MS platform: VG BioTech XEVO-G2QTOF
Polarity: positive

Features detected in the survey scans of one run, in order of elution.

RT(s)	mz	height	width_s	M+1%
761	335.197	4.0e2	2	-
761	184.988	3.0e2	1	-
761	184.984	4.1e2	4	-
761	171.152	3.9e2	2	-
762	351.193	3.9e2	2	-
762	254.158	3.0e2	1	-
762	207.160	3.4e2	1	-
762	183.986	5.2e2	3	-
762	236.139	4.8e2	1	-
762	225.169	3.1e2	1	-
763	349.180	5.6e2	1	-
763	236.146	4.2e2	2	-
763	171.148	5.4e2	4	-
763	335.196	4.4e2	3	-
764	183.988	4.0e2	2	-
764	153.139	3.8e2	4	-
764	234.964	6.9e2	5	-
764	236.962	6.2e2	1	-
765	146.982	5.3e2	2	-
765	110.519	3.3e2	1	-
765	146.980	5.4e2	3	-
765	236.959	5.0e2	2	-
765	349.180	4.6e2	2	-
765	183.985	4.7e2	2	-
765	236.968	3.8e2	1	-
766	236.146	4.7e2	1	-
766	289.143	4.6e2	2	-
766	335.202	3.3e2	1	-
766	183.988	3.2e2	1	-
766	392.042	6.8e2	1	-
766	633.132	3.7e2	1	-
766	129.102	3.3e2	1	-
766	463.152	3.2e2	1	-
766	382.927	7.0e2	1	-
766	392.034	5.7e2	1	-
766	153.959	5.3e2	1	-
766	147.953	4.4e2	0	-
766	485.882	2.9e2	1	-
767	114.016	7.3e2	1	-
767	137.964	6.9e2	2	-
767	441.111	6.3e2	1	-
767	132.529	6.2e2	1	-
767	94.546	5.1e2	0	-
767	341.899	5.1e2	1	-
767	275.996	4.0e2	1	-
767	355.931	4.0e2	1	-
767	132.102	3.7e2	1	-
767	268.946	3.6e2	1	-
767	116.070	3.4e2	1	-
767	366.114	3.4e2	1	-
767	95.044	3.1e2	1	-
767	127.969	3.1e2	0	-
767	100.510	3.0e2	3	-
767	121.064	6.9e2	1	-
767	449.111	6.0e2	1	-
767	145.050	4.7e2	1	-
767	118.086	4.0e2	1	-
767	138.996	3.6e2	0	-
767	91.006	3.3e2	1	-
767	233.079	3.0e2	1	-
767	88.076	3.0e2	1	-
767	487.205	2.9e2	1	-
767	397.040	5.6e2	1	-
767	393.046	3.9e2	1	-
767	127.038	6.7e2	1	-
767	399.038	5.7e2	1	-
767	447.046	7.6e2	1	-
767	337.275	5.7e2	2	-
767	220.542	4.9e2	1	-
767	200.026	4.4e2	1	-
767	278.019	3.3e2	2	-
767	203.563	4.9e2	1	-
767	225.197	4.2e2	1	-
767	304.889	3.4e2	1	-
767	179.993	3.2e2	2	-
767	241.049	3.2e2	1	-
767	160.025	5.4e2	1	-
767	449.103	4.9e2	1	-
767	304.897	4.2e2	1	-
767	85.028	3.2e2	2	-
767	196.994	3.0e2	2	-
767	295.890	3.4e2	1	-
767	355.927	3.0e2	1	-
768	332.912	5.9e2	1	-
768	236.989	4.3e2	1	-
768	315.933	4.2e2	1	-
768	136.061	4.1e2	2	-
768	94.547	3.7e2	1	-
768	334.914	3.7e2	1	-
768	176.969	3.5e2	1	-
768	183.984	3.1e2	1	-
768	226.016	4.5e2	2	-
768	202.996	4.1e2	2	-
768	92.503	6.5e2	2	-
768	153.961	5.6e2	1	-
768	158.963	4.9e2	1	-
768	180.003	4.6e2	1	-
768	89.008	3.7e2	2	-
768	278.013	3.5e2	1	-
768	160.020	3.4e2	1	-
768	113.517	3.4e2	1	-
768	99.969	7.1e2	1	-
768	190.979	5.2e2	1	-
768	126.974	3.5e2	1	-
768	147.950	3.4e2	1	-
768	153.957	5.3e2	1	-
768	289.980	5.0e2	1	-
768	231.974	4.8e2	1	-
768	132.035	3.6e2	1	-
768	125.986	7.7e2	2	-
768	117.959	6.0e2	1	-
768	251.140	3.7e2	1	-
768	203.971	5.8e2	1	-
768	138.979	4.9e2	1	-
768	92.004	4.8e2	1	-
768	169.974	3.9e2	1	-
768	91.008	6.1e2	2	-
768	81.520	4.0e2	1	-
768	102.033	7.1e2	2	-
768	176.953	6.8e2	3	-
768	144.989	3.9e2	1	-
769	160.982	3.8e2	1	-
769	167.999	3.8e2	1	-
769	98.961	3.7e2	2	-
769	117.961	3.7e2	3	-
769	158.955	3.6e2	1	17
769	284.911	4.3e2	2	29
769	185.981	4.6e2	1	-
770	167.015	4.8e2	1	-
770	153.960	3.9e2	3	-
770	181.986	3.3e2	1	-
770	140.954	3.3e2	1	-
770	165.981	5.2e2	1	-
770	201.978	3.8e2	1	-
770	256.915	7.5e2	2	-
770	160.984	3.4e2	2	-
770	144.986	3.4e2	1	-
771	256.921	4.5e2	1	-
771	196.997	2.9e2	1	-
771	89.508	3.3e2	1	-
771	108.022	3.1e2	0	-
771	128.946	3.0e2	1	-
771	158.985	6.1e2	2	-
771	109.521	3.6e2	2	-
771	158.990	3.8e2	1	-
771	158.000	3.9e2	1	-
772	151.003	5.3e2	1	-
772	143.961	3.6e2	2	-
772	185.991	3.2e2	1	-
772	143.956	5.5e2	1	-
772	154.962	3.1e2	1	-
772	137.985	3.0e2	1	-
772	130.492	5.8e2	3	-
772	151.006	3.2e2	1	-
772	158.004	5.1e2	2	-
772	140.951	4.6e2	1	-
772	199.989	3.1e2	1	-
772	224.988	3.7e2	3	-
772	108.960	3.7e2	3	-
772	186.956	3.5e2	3	-
772	130.009	2.9e2	3	-
772	178.991	6.9e2	2	-
772	125.964	3.6e2	2	-
772	284.910	3.3e2	1	-
772	108.964	3.2e2	1	-
773	91.498	3.0e2	0	-
773	154.966	5.7e2	2	-
773	140.956	5.3e2	1	-
773	130.006	4.2e2	1	-
773	167.016	3.0e2	0	-
773	137.989	2.9e2	1	-
773	127.970	2.9e2	3	-
773	158.001	4.7e2	1	-
773	140.951	4.6e2	1	-
773	176.954	4.6e2	1	-
773	110.520	4.0e2	2	-
774	137.962	3.2e2	1	-
774	160.985	3.2e2	1	-
774	160.980	3.8e2	1	-
774	90.510	3.2e2	1	-
774	182.966	6.5e2	1	-
775	258.891	5.0e2	1	-
775	249.915	4.2e2	1	-
775	201.976	3.0e2	1	-
775	199.986	2.9e2	1	-
775	354.841	6.2e2	1	34
775	147.931	4.2e2	2	-
775	256.913	7.6e2	1	-
775	160.982	4.5e2	1	-
775	283.915	4.0e2	2	-
775	354.850	3.1e2	1	-
775	243.885	4.1e2	2	-
775	258.911	3.4e2	2	-
775	149.930	3.4e2	1	-
776	182.958	5.0e2	1	-
776	353.833	4.1e2	1	-
776	89.508	4.1e2	1	-
776	356.840	3.4e2	2	-
776	341.808	5.2e2	2	-
776	253.910	3.6e2	1	-
